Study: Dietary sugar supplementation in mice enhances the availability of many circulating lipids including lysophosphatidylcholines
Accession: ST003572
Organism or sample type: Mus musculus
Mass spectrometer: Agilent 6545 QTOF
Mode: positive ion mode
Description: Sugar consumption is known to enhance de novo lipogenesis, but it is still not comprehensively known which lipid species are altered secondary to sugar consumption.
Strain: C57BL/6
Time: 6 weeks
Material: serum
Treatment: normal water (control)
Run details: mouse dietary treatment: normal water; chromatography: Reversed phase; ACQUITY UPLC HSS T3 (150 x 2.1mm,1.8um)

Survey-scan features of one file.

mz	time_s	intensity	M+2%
890.5	1048	9.2e2	-
1212.9	1048	4.5e2	-
788.6	1049	9.7e2	-
1008.5	1049	8.3e2	-
794.6	1049	5.5e2	-
1238.4	1049	5.4e2	-
1620.2	1049	5.0e2	-
1030.5	1049	4.7e2	-
1237.4	1049	3.5e2	-
530.4	1049	6.5e2	-
822.1	1049	6.3e2	-
1169.2	1049	5.2e2	-
184.1	1049	3.3e2	-
894.6	1049	3.2e2	-
833.1	1050	1.9e3	-
1180.2	1050	8.9e2	-
821.6	1050	6.8e2	-
868.7	1050	1.1e3	-
1179.7	1050	7.1e2	-
742.0	1050	5.0e2	-
859.6	1051	6.8e2	-
726.5	1051	5.8e2	-
1169.7	1051	4.6e2	-
1168.7	1051	3.8e2	-
552.6	1051	3.0e2	-
854.6	1051	7.8e2	-
413.4	1051	4.1e2	-
744.6	1051	3.4e2	-
795.6	1051	3.2e2	-
788.6	1052	1.3e3	-
742.5	1052	3.6e2	-
651.6	1052	3.5e2	-
1166.7	1053	2.8e2	-
858.6	1053	1.4e3	-
848.6	1053	1.4e3	-
727.5	1053	3.4e2	-
775.4	1054	7.2e2	-
430.4	1054	2.8e2	-
774.9	1054	8.4e2	-
520.4	1054	3.1e2	-
702.5	1055	3.5e2	-
761.9	1055	7.7e2	-
594.5	1055	5.4e2	-
1168.2	1055	2.8e2	-
492.4	1056	9.1e2	-
632.5	1056	4.2e2	-
637.5	1057	7.2e2	-
751.5	1057	3.8e2	-
672.4	1057	2.8e2	-
750.6	1057	1.8e3	-
820.6	1057	8.0e2	-
821.1	1057	7.9e2	-
780.6	1057	4.2e2	-
360.4	1058	4.5e2	-
1155.2	1058	4.0e2	-
750.5	1058	9.0e2	-
1213.9	1059	4.5e2	-
810.1	1059	1.1e3	-
704.5	1059	3.7e2	-
728.6	1060	1.1e3	-
1214.4	1060	3.4e2	-
797.6	1060	1.2e3	-
844.7	1060	8.4e2	-
830.6	1060	5.8e2	-
1572.2	1061	1.6e3	-
688.5	1061	1.2e3	-
945.6	1061	5.1e2	-
1235.9	1061	3.6e2	-
1230.9	1061	3.2e2	-
1201.9	1061	1.7e3	-
1594.2	1061	1.6e3	-
1201.4	1061	1.3e3	23
798.1	1061	1.2e3	-
1006.5	1061	8.8e2	-
1244.4	1061	4.6e2	-
568.4	1061	3.5e2	-
870.6	1061	3.4e2	-
984.5	1062	1.1e3	-
798.6	1062	7.4e2	-
1594.7	1062	3.6e2	-
936.6	1062	3.4e2	-
1213.4	1062	3.3e2	-
866.5	1062	1.7e3	-
919.1	1062	4.5e2	-
337.3	1062	4.4e2	-
909.5	1062	3.5e2	-
908.1	1062	3.4e2	-
785.6	1062	3.3e2	-
944.6	1063	9.0e2	-
184.1	1063	6.2e2	-
703.5	1063	5.2e2	-
1244.9	1063	3.2e2	-
819.6	1063	6.0e2	-
869.6	1063	3.4e2	-
938.5	1063	2.9e2	-
283.3	1064	7.9e2	-
908.6	1064	6.1e2	-
689.5	1064	3.9e2	-
813.6	1064	1.4e3	-
520.5	1065	5.4e2	-
